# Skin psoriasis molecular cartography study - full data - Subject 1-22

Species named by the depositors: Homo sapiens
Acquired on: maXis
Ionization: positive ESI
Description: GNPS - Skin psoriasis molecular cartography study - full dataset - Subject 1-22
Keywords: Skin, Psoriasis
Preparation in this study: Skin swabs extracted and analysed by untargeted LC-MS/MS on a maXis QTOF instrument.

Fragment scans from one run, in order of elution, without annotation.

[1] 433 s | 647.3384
over 30%: 647.3381
5 to 30%: 109.0697 / 126.9130 / 171.1250 / 321.2344 / 346.0062 / 348.2919 / 527.3967 / 596.8407 / 645.2014

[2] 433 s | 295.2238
over 30%: 135.0781 / 137.0934 / 153.1641 / 173.1568 / 183.1056 / 226.9532 / 236.0602 / 238.1908 / 247.9690 / 293.2753

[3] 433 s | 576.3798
over 30%: 133.0922 / 155.0867 / 192.1537 / 203.1192 / 221.1351 / 280.2615 / 390.0657 / 397.3435 / 479.3926 / 496.4982

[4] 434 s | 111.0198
over 30%: 79.0151 / 89.0238 / 97.0056 / 99.0110 / 107.0157 / 111.0217

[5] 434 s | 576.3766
over 30%: 97.0643 / 153.1592 / 181.0990 / 307.1523 / 397.3448 / 398.3476 / 416.3590 / 427.0932 / 497.4246 / 524.8745

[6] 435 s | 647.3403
over 30%: 647.3408
5 to 30%: 95.0865 / 105.0669 / 159.1183 / 253.2088 / 319.2473 / 346.1247 / 401.2483 / 421.3691 / 527.3916

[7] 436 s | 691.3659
over 30%: 691.3676
5 to 30%: 136.1152 / 169.1181 / 265.1583 / 337.1007 / 347.2609 / 409.3886 / 571.4144 / 611.4931 / 689.4146

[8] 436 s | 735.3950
over 30%: 735.3929
5 to 30%: 151.1117 / 209.0780 / 249.1463 / 348.0467 / 562.3521 / 615.4379 / 616.4528 / 732.4700 / 733.4542

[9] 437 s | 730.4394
over 30%: 633.4537
5 to 30%: 197.0985 / 211.0950 / 264.1105 / 352.9296 / 393.9979 / 443.8144 / 556.9485 / 634.4580 / 711.1592

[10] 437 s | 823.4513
over 30%: 185.1341 / 187.1166 / 221.1153 / 229.1206 / 319.1903 / 417.2981 / 697.8939 / 721.5024 / 723.5120 / 821.5349

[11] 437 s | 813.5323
over 30%: 127.1550 / 131.0855 / 157.1234 / 227.1359 / 253.1327 / 258.9187 / 716.5383 / 717.5403 / 717.5937 / 763.5618

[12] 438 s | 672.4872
over 30%: 110.9777 / 173.0941 / 221.1479 / 227.1809 / 245.0664 / 267.1400 / 301.1890 / 565.3735 / 635.3790 / 672.4816
